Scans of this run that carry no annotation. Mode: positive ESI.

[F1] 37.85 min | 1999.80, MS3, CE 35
1749.602 [21], 1908.611 [141], 1914.589 [64], 1927.565 [95], 1931.320 [23]
1938.659 [46], 1958.025 [23], 1963.310 [91], 1965.395 [45], 1972.785 [111]
1974.231 [74], 1977.924 [1000], 1978.798 [46], 1983.567 [34], 1987.463 [55]
1989.174 [38], 1989.801 [23], 1991.066 [105], 1994.316 [80], 1996.880 [32]
1997.860 [254]

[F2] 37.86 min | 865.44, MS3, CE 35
427.779 [133], 489.717 [86], 585.456 [52], 627.185 [137], 685.124 [57]
733.061 [777], 738.651 [143], 784.822 [86], 786.283 [86], 807.876 [1000]
811.023 [469], 819.048 [256], 835.194 [454], 841.691 [323], 842.565 [219]
843.462 [495], 844.955 [425], 850.763 [312]

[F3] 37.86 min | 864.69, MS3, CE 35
786.475 [113], 798.948 [142], 807.471 [361], 809.617 [663], 840.465 [194]
843.217 [1000], 850.542 [165], 852.184 [66]

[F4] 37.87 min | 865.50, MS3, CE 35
472.735 [115], 513.106 [151], 589.386 [230], 626.519 [128], 672.988 [158]
768.649 [170], 802.996 [344], 829.943 [1000], 830.647 [165], 833.458 [174]
840.273 [290], 845.965 [848], 848.931 [316], 852.249 [241]

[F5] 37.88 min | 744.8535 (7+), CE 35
728.664 [95], 729.854 [100], 731.434 [270], 732.062 [153], 734.421 [1000]
803.488 [85], 810.529 [286], 811.557 [149], 818.243 [103], 829.071 [179]
833.304 [127], 848.086 [244], 855.246 [94], 858.420 [88], 881.110 [521]
1912.161 [85], 1939.347 [117], 1945.022 [510], 1952.930 [318], 1964.079 [136]
1967.883 [322], 1969.959 [91], 1983.707 [121], 1988.049 [235], 1991.083 [195]
1992.220 [849], 1997.659 [147], 1998.791 [191]

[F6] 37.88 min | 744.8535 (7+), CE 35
405.974 [79], 688.708 [59], 699.299 [69], 727.097 [90], 729.819 [89]
731.616 [320], 734.426 [1000], 770.726 [58], 810.530 [288], 811.620 [138]
829.289 [196], 832.738 [215], 847.893 [181], 848.591 [62], 855.320 [122]
877.574 [146], 881.066 [395], 1899.255 [202], 1924.265 [139], 1950.467 [132]
1953.538 [64], 1962.607 [254], 1974.761 [73], 1984.739 [104], 1985.982 [68]
1995.455 [58], 1996.373 [156], 1998.746 [430]

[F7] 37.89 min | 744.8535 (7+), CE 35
699.180 [77], 712.662 [113], 731.525 [361], 734.535 [1000], 810.522 [281]
811.596 [103], 829.114 [210], 832.788 [154], 848.170 [271], 855.467 [85]
858.429 [94], 875.179 [72], 881.125 [405], 934.237 [79], 1897.405 [86]
1907.292 [327], 1915.088 [156], 1948.096 [110], 1957.228 [90], 1961.635 [109]
1969.167 [76], 1976.879 [234], 1979.446 [70], 1983.763 [144], 1991.594 [72]
1994.020 [71], 1996.426 [178], 1998.669 [226]

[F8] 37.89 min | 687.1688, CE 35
664.784 [972], 669.709 [1000], 673.232 [906]

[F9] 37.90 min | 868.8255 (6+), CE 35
682.533 [274], 803.261 [356], 810.531 [585], 811.621 [229], 838.471 [454]
854.980 [348], 858.181 [199], 933.303 [304], 934.357 [187], 963.129 [197]
990.364 [237], 994.604 [475], 995.213 [227], 1001.543 [399], 1017.331 [675]
1018.060 [308], 1072.723 [212], 1073.555 [285], 1115.926 [188], 1918.611 [313]
1919.230 [700], 1955.852 [937], 1961.300 [293], 1970.005 [221], 1972.540 [297]
1974.365 [223], 1986.445 [1000], 1991.580 [456]

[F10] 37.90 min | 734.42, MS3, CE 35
435.023 [200], 444.803 [267], 517.186 [355], 518.003 [265], 548.866 [192]
584.986 [812], 597.341 [254], 610.147 [365], 667.660 [390], 668.597 [185]
681.833 [279], 682.542 [324], 684.130 [298], 685.592 [358], 688.827 [755]
699.598 [1000], 709.128 [639], 710.010 [849], 712.925 [658], 715.471 [554]
716.750 [590], 718.715 [630], 719.617 [269], 720.981 [263], 723.475 [461]
726.090 [738], 726.905 [341], 727.642 [185]

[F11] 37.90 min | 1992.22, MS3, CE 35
1689.863 [116], 1726.422 [81], 1783.139 [84], 1794.638 [101], 1842.269 [428]
1847.821 [270], 1861.038 [127], 1881.937 [248], 1931.513 [292], 1940.076 [237]
1946.140 [107], 1952.896 [154], 1953.646 [125], 1955.162 [111], 1955.973 [281]
1957.653 [93], 1959.439 [178], 1964.009 [80], 1965.903 [162], 1972.802 [309]
1974.503 [243], 1976.408 [652], 1978.391 [400], 1983.554 [153], 1984.391 [1000]
1987.052 [455], 1988.940 [958], 1990.604 [410]

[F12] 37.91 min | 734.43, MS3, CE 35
399.037 [135], 455.345 [159], 507.489 [300], 516.784 [244], 531.182 [394]
564.414 [130], 573.061 [275], 579.350 [203], 588.126 [352], 590.679 [220]
614.709 [664], 616.914 [142], 622.927 [296], 634.786 [351], 658.638 [273]
667.711 [454], 668.601 [335], 677.356 [424], 681.652 [143], 688.605 [219]
696.026 [346], 709.818 [248], 710.908 [164], 714.946 [533], 716.011 [164]
718.537 [271], 722.380 [1000], 724.006 [949]

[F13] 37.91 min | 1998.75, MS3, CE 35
1829.113 [74], 1871.430 [75], 1900.569 [153], 1906.531 [261], 1909.969 [237]
1923.530 [320], 1940.462 [86], 1945.652 [391], 1948.176 [75], 1951.773 [475]
1953.091 [74], 1956.927 [139], 1959.918 [286], 1962.181 [174], 1964.957 [1000]
1965.815 [212], 1967.765 [70], 1971.064 [285], 1972.807 [131], 1975.272 [257]
1984.081 [85], 1985.305 [95], 1988.810 [212], 1990.937 [179], 1991.893 [113]
1994.435 [143], 1995.051 [167], 1996.220 [195]

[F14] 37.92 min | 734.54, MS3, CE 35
478.941 [199], 516.945 [339], 526.916 [198], 533.894 [177], 573.881 [184]
582.512 [366], 585.024 [340], 640.033 [528], 644.752 [264], 649.479 [338]
665.276 [194], 667.562 [554], 674.178 [213], 683.097 [259], 683.994 [184]
688.574 [250], 691.506 [187], 693.120 [267], 699.331 [1000], 707.218 [245]
712.694 [826], 714.913 [725], 718.400 [674], 719.501 [257], 721.964 [869]
724.366 [395], 726.594 [261], 728.594 [259]

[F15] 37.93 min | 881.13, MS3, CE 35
394.961 [54], 447.287 [77], 561.612 [75], 618.186 [72], 626.283 [113]
666.687 [167], 667.516 [102], 668.553 [106], 674.541 [97], 682.623 [606]
683.747 [308], 700.076 [184], 702.500 [292], 738.755 [190], 751.774 [291]
760.919 [90], 778.063 [138], 803.239 [1000], 803.851 [116], 817.559 [274]
822.391 [61], 825.780 [99], 830.975 [175], 838.470 [321], 851.157 [62]
855.183 [330], 869.621 [146], 870.498 [95]

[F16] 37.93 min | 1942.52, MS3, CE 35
1509.254 [106], 1748.195 [103], 1794.090 [230], 1823.824 [190], 1843.209 [169]
1879.559 [1000], 1884.371 [184], 1887.884 [259], 1891.881 [393], 1894.826 [354]
1897.365 [133], 1898.857 [91], 1900.957 [166], 1902.695 [278], 1903.957 [293]
1906.718 [134], 1908.097 [116], 1911.362 [174], 1912.566 [116], 1917.702 [151]
1920.969 [229], 1922.700 [129], 1923.875 [356], 1926.048 [303], 1931.707 [584]
1933.840 [969], 1938.215 [98], 1939.030 [618]

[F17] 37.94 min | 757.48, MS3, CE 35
292.350 [426], 307.201 [312], 426.341 [122], 558.025 [562], 584.489 [306]
614.672 [402], 630.042 [570], 670.603 [227], 684.719 [869], 711.206 [1000]
712.473 [132], 736.906 [920], 740.394 [154], 741.460 [869]

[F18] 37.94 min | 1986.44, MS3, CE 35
1902.606 [52], 1914.030 [74], 1918.618 [124], 1920.833 [115], 1923.660 [41]
1926.610 [165], 1935.768 [220], 1937.527 [70], 1939.339 [95], 1940.533 [53]
1946.771 [213], 1947.381 [156], 1948.414 [1000], 1949.470 [362], 1950.938 [112]
1956.478 [467], 1957.140 [47], 1961.870 [84], 1963.581 [80], 1964.716 [137]
1965.714 [43], 1969.532 [102], 1973.214 [69], 1975.344 [457], 1979.867 [560]
1980.836 [53], 1981.787 [247], 1983.908 [87]

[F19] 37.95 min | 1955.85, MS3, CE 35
1674.563 [134], 1714.796 [165], 1846.329 [115], 1848.318 [1000], 1854.340 [143]
1865.026 [128], 1869.206 [82], 1879.005 [488], 1881.902 [88], 1890.146 [85]
1906.044 [374], 1907.165 [395], 1908.328 [169], 1911.612 [549], 1913.245 [189]
1916.417 [435], 1919.450 [88], 1925.151 [347], 1930.278 [81], 1932.249 [356]
1935.161 [433], 1938.854 [188], 1939.989 [203], 1942.626 [78], 1944.443 [175]
1945.732 [204], 1952.268 [556], 1955.827 [118]

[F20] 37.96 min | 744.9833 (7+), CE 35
405.760 [103], 699.075 [88], 712.497 [102], 713.512 [86], 731.707 [299]
734.481 [1000], 802.931 [75], 810.576 [262], 811.573 [162], 829.217 [228]
832.756 [301], 836.739 [91], 848.141 [338], 855.389 [161], 877.358 [83]
880.878 [300], 881.528 [150], 923.744 [75], 933.016 [88], 1879.430 [91]
1932.318 [172], 1947.770 [148], 1950.025 [172], 1953.815 [131], 1980.390 [396]
1981.453 [219], 1986.486 [97], 1997.601 [96]

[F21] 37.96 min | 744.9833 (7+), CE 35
406.006 [124], 713.534 [109], 728.693 [109], 731.548 [528], 734.389 [1000]
788.921 [102], 803.064 [156], 810.591 [361], 811.549 [164], 829.163 [201]
830.125 [103], 832.653 [346], 848.033 [380], 855.187 [249], 858.387 [133]
877.550 [103], 881.122 [614], 934.085 [131], 1923.002 [453], 1966.607 [154]
1973.621 [104], 1974.878 [108], 1979.894 [115], 1987.034 [110], 1988.755 [205]
1992.425 [512], 1995.273 [104], 1999.066 [131]

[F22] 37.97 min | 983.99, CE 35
667.579 [141], 803.563 [101], 809.865 [133], 829.714 [216], 853.154 [109]
864.431 [145], 887.545 [136], 892.467 [715], 895.783 [153], 913.934 [123]
930.097 [101], 936.548 [148], 938.408 [156], 942.047 [159], 944.300 [1000]
945.301 [125], 946.808 [179], 949.090 [464], 949.914 [169], 951.219 [750]
956.453 [99], 958.185 [985], 960.632 [266], 964.863 [230], 965.972 [378]
966.748 [142], 968.908 [208], 971.470 [293]

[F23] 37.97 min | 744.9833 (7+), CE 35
405.921 [77], 714.558 [61], 715.509 [71], 728.876 [88], 731.094 [62]
731.719 [189], 734.512 [1000], 810.603 [202], 811.607 [115], 829.226 [163]
832.795 [200], 847.977 [133], 854.599 [58], 855.492 [78], 877.739 [81]
881.172 [365], 933.155 [103], 1897.306 [125], 1917.426 [63], 1933.963 [62]
1960.256 [180], 1974.446 [125], 1979.608 [135], 1988.723 [125], 1990.388 [128]
1991.529 [164], 1994.301 [78], 1997.516 [223]

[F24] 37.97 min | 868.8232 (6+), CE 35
683.085 [245], 803.229 [349], 810.527 [713], 811.545 [269], 835.127 [229]
848.031 [274], 923.760 [321], 934.073 [235], 962.740 [552], 994.726 [770]
1001.523 [418], 1006.527 [275], 1017.339 [884], 1073.472 [234], 1101.062 [305]
1115.877 [270], 1921.192 [348], 1939.117 [601], 1948.714 [212], 1967.510 [503]
1975.722 [287], 1980.682 [263], 1983.416 [401], 1986.573 [665], 1989.540 [313]
1994.341 [338], 1996.515 [681], 1999.364 [1000]

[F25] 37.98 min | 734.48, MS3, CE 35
407.213 [148], 516.977 [119], 581.935 [255], 588.159 [607], 598.284 [104]
604.997 [237], 613.424 [116], 618.427 [181], 620.147 [153], 623.309 [770]
630.147 [332], 661.166 [120], 663.597 [351], 664.921 [98], 667.640 [547]
679.469 [97], 684.420 [322], 688.505 [606], 696.426 [272], 698.793 [210]
706.927 [324], 710.365 [303], 712.548 [704], 715.971 [1000], 716.857 [184]
722.152 [964], 722.908 [178], 726.170 [183]

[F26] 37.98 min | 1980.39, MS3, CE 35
1779.235 [35], 1836.896 [78], 1858.367 [295], 1900.447 [30], 1912.314 [59]
1914.240 [39], 1915.667 [40], 1916.271 [48], 1917.417 [55], 1920.741 [37]
1923.468 [38], 1924.984 [73], 1929.766 [104], 1932.590 [43], 1934.300 [53]
1942.721 [160], 1950.484 [94], 1956.458 [75], 1959.931 [303], 1964.464 [95]
1966.362 [60], 1968.286 [32], 1969.337 [65], 1971.874 [75], 1972.869 [36]
1974.609 [101], 1975.424 [1000], 1976.026 [61]

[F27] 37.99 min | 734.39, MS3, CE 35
255.971 [105], 443.407 [130], 454.655 [116], 508.944 [171], 517.384 [123]
523.358 [209], 530.883 [115], 574.011 [124], 583.778 [93], 588.003 [96]
618.461 [143], 627.863 [506], 650.577 [118], 653.362 [211], 665.856 [160]
667.690 [371], 683.078 [414], 684.276 [222], 699.501 [335], 711.728 [325]
712.574 [1000], 715.340 [660], 716.440 [630], 717.067 [94], 718.978 [426]
722.023 [534], 722.694 [405], 724.443 [163]

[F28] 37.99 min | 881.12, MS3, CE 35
503.279 [80], 533.363 [73], 535.697 [52], 566.493 [283], 598.213 [49]
640.429 [49], 660.540 [59], 683.058 [1000], 684.036 [174], 685.077 [98]
712.646 [227], 720.739 [357], 726.792 [243], 729.890 [210], 734.576 [25]
751.616 [292], 761.638 [156], 770.856 [167], 778.568 [46], 784.273 [371]
798.977 [329], 803.004 [517], 807.484 [75], 829.121 [246], 851.222 [341]
859.015 [206]

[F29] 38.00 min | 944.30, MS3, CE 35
442.568 [66], 455.563 [44], 597.624 [228], 603.311 [78], 667.397 [113]
671.006 [284], 735.595 [55], 736.997 [88], 755.557 [458], 758.832 [462]
777.773 [371], 779.474 [98], 881.104 [469], 911.276 [200], 912.146 [138]
925.734 [1000]

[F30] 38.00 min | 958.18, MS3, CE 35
285.162 [114], 382.797 [70], 695.585 [518], 733.630 [76], 751.572 [173]
764.796 [187], 765.713 [234], 777.204 [55], 836.306 [263], 892.844 [560]
893.900 [277], 895.281 [437], 911.414 [421], 927.906 [1000], 937.457 [285]
938.597 [81]

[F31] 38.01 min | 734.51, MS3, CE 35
544.884 [263], 551.572 [291], 569.527 [237], 596.735 [345], 615.743 [250]
617.138 [767], 619.467 [649], 622.635 [749], 639.123 [621], 660.663 [454]
667.640 [482], 678.148 [236], 681.799 [224], 683.927 [579], 688.378 [409]
694.097 [933], 696.106 [304], 698.969 [1000], 703.640 [483], 706.901 [628]
708.222 [375], 712.451 [469], 715.914 [661], 718.010 [263], 718.809 [702]
720.925 [402], 723.312 [582], 726.544 [266]

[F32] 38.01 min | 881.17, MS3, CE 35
276.133 [187], 412.302 [104], 459.482 [326], 531.842 [229], 596.631 [356]
618.812 [450], 667.627 [118], 670.968 [141], 675.044 [354], 684.639 [327]
693.355 [199], 769.532 [152], 771.841 [836], 778.866 [385], 788.487 [284]
791.309 [124], 793.292 [123], 796.830 [77], 803.737 [442], 813.513 [1000]
814.164 [222], 818.001 [632], 826.588 [118], 829.339 [969], 830.261 [631]
844.235 [269], 869.039 [106], 871.375 [327]

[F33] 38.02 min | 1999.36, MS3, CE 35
1815.405 [255], 1852.612 [77], 1901.823 [138], 1915.663 [68], 1921.863 [282]
1929.106 [300], 1938.091 [66], 1942.507 [776], 1946.376 [131], 1953.861 [383]
1954.884 [166], 1956.000 [140], 1957.630 [69], 1958.525 [95], 1959.934 [602]
1966.931 [543], 1970.415 [157], 1971.520 [1000], 1973.401 [342], 1974.616 [80]
1980.917 [841], 1983.643 [645], 1988.703 [63], 1989.844 [156], 1990.980 [391]
1992.105 [91], 1993.651 [107], 1996.348 [69]

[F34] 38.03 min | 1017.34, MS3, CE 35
390.222 [119], 460.554 [143], 509.537 [117], 512.494 [690], 562.606 [222]
596.392 [167], 630.482 [246], 644.755 [143], 665.472 [117], 756.168 [117]
776.426 [508], 810.646 [546], 811.737 [405], 874.622 [801], 886.646 [315]
887.301 [221], 897.734 [747], 923.237 [347], 924.953 [162], 936.071 [807]
962.934 [520], 966.758 [186], 969.084 [227], 974.866 [957], 979.290 [135]
985.755 [429], 1001.432 [769], 1002.175 [1000]

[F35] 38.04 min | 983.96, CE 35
667.550 [328], 680.794 [229], 735.416 [171], 749.456 [186], 826.053 [210]
829.564 [474], 881.562 [161], 892.584 [642], 895.975 [522], 901.037 [424]
916.605 [248], 924.848 [224], 927.990 [288], 937.306 [160], 938.670 [454]
944.389 [925], 945.594 [257], 948.735 [180], 949.749 [180], 951.233 [1000]
955.651 [428], 958.235 [794], 960.452 [485], 964.578 [449], 965.808 [593]
968.345 [160], 969.098 [316], 971.780 [252]

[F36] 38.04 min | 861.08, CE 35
667.581 [102], 681.263 [175], 740.977 [95], 771.956 [99], 777.856 [141]
791.943 [106], 802.185 [102], 803.294 [121], 814.377 [345], 823.646 [166]
826.178 [375], 827.093 [135], 828.257 [207], 829.494 [112], 830.514 [236]
832.751 [258], 833.976 [101], 835.351 [165], 836.707 [286], 838.508 [1000]
840.543 [114], 841.165 [292], 841.935 [102], 843.868 [168], 846.285 [445]
847.325 [103], 848.156 [527], 849.057 [181]

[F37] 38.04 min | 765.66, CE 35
279.253 [216], 583.925 [218], 664.398 [161], 667.545 [204], 672.428 [180]
680.341 [143], 680.988 [181], 692.837 [271], 706.483 [194], 708.544 [261]
712.518 [155], 714.032 [300], 726.925 [446], 728.081 [156], 730.248 [143]
732.252 [461], 734.787 [423], 735.413 [293], 737.333 [226], 738.449 [180]
739.490 [258], 741.136 [152], 742.569 [269], 743.560 [866], 745.602 [1000]
747.569 [462], 752.413 [252], 755.387 [144]

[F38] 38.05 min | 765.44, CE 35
279.157 [121], 583.734 [140], 600.879 [59], 647.858 [78], 663.777 [56]
680.621 [110], 686.787 [107], 692.363 [64], 701.152 [60], 704.626 [81]
708.669 [200], 714.178 [74], 724.561 [146], 726.439 [119], 727.079 [167]
732.093 [205], 733.015 [132], 733.898 [73], 734.856 [479], 735.544 [138]
736.580 [113], 737.758 [185], 740.838 [209], 742.598 [120], 743.310 [174]
744.692 [68], 745.604 [1000], 754.025 [212]

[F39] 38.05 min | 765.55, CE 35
583.586 [176], 611.784 [181], 657.119 [156], 659.901 [454], 667.738 [154]
682.862 [170], 692.542 [335], 713.319 [161], 714.028 [230], 729.083 [196]
732.414 [232], 733.077 [183], 734.111 [259], 734.991 [684], 735.851 [315]
737.003 [217], 739.453 [240], 740.792 [610], 741.526 [203], 742.924 [459]
743.695 [407], 744.832 [160], 745.542 [1000], 746.948 [310], 751.043 [304]
752.425 [222], 754.531 [203], 755.735 [291]

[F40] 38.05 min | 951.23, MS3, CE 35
279.363 [80], 554.494 [58], 572.429 [139], 782.113 [290], 889.573 [171]
914.667 [356], 926.750 [1000]

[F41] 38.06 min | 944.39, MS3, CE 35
368.576 [130], 554.954 [494], 649.400 [170], 755.973 [502], 792.312 [903]
824.446 [176], 846.288 [560], 879.408 [1000], 886.021 [256], 892.996 [988]
901.083 [86], 902.960 [79], 904.363 [162], 925.296 [299], 932.850 [204]

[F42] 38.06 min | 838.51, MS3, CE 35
604.427 [125], 623.326 [62], 629.828 [92], 664.534 [95], 686.968 [449]
755.800 [527], 756.504 [75], 764.867 [78], 800.332 [88], 809.837 [218]
815.059 [567], 824.717 [1000]

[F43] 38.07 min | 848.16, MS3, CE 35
409.225 [81], 520.118 [104], 630.119 [291], 669.432 [260], 686.491 [119]
709.202 [72], 720.865 [496], 759.923 [602], 776.301 [397], 819.021 [1000]
820.491 [77], 821.816 [309], 826.462 [157]

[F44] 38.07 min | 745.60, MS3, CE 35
314.155 [30], 341.852 [262], 525.552 [105], 572.846 [45], 609.836 [82]
627.576 [196], 667.493 [26], 670.570 [143], 674.165 [111], 706.122 [150]
707.122 [28], 713.374 [180], 715.008 [520], 719.974 [293], 722.105 [571]
724.525 [422], 727.008 [1000], 728.554 [87]

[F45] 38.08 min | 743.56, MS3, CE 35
323.184 [112], 464.372 [64], 584.346 [140], 622.522 [389], 693.045 [335]
726.743 [1000]

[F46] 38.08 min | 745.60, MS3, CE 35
359.983 [93], 452.257 [35], 542.812 [321], 592.501 [50], 596.969 [84]
597.812 [54], 659.809 [74], 667.617 [111], 668.510 [50], 692.864 [53]
693.616 [188], 694.712 [37], 702.285 [241], 706.963 [468], 718.510 [119]
719.467 [284], 728.629 [315], 732.917 [426], 734.823 [756], 735.996 [1000]

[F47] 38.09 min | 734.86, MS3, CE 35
254.928 [388], 412.105 [239], 475.558 [383], 623.454 [936], 686.841 [1000]
692.688 [616]

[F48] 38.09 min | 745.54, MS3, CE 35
454.082 [38], 471.770 [24], 659.502 [223], 672.464 [280], 725.009 [1000]
728.962 [549], 731.442 [92], 736.036 [368]

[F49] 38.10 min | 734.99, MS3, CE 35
202.279 [235], 449.413 [558], 588.487 [708], 593.926 [583], 594.899 [250]
659.542 [185], 689.149 [818], 709.998 [1000], 718.271 [557]

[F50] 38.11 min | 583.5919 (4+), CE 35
405.966 [454], 499.110 [148], 508.327 [55], 533.376 [307], 540.670 [67]
550.478 [89], 555.662 [55], 596.650 [200], 660.626 [169], 667.520 [146]
668.296 [1000], 705.074 [82], 710.432 [57], 711.041 [256], 713.473 [135]
727.298 [74], 739.316 [157], 761.599 [298], 762.341 [303], 810.557 [464]
811.557 [235], 1191.783 [52], 1933.708 [96], 1946.712 [74], 1956.585 [141]
1978.605 [80], 1979.960 [107], 1983.698 [267]

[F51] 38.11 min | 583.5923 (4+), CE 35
406.026 [973], 555.571 [180], 596.691 [206], 655.874 [112], 660.530 [198]
667.670 [427], 668.353 [965], 710.782 [319], 711.637 [237], 739.412 [258]
761.810 [670], 762.765 [219], 795.526 [113], 810.592 [681], 811.661 [279]
1893.954 [402], 1902.084 [136], 1918.471 [122], 1939.234 [310], 1951.819 [504]
1959.477 [152], 1970.685 [142], 1971.488 [1000], 1993.008 [176], 1994.766 [112]
1996.093 [115], 1997.487 [115], 1998.530 [404]

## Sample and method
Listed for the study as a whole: food metagenome, blank sample
MS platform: LTQ-FT (Thermo Fisher Scientific)
Sample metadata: food: Cheese (Parmesan); organism: food metagenome
Study: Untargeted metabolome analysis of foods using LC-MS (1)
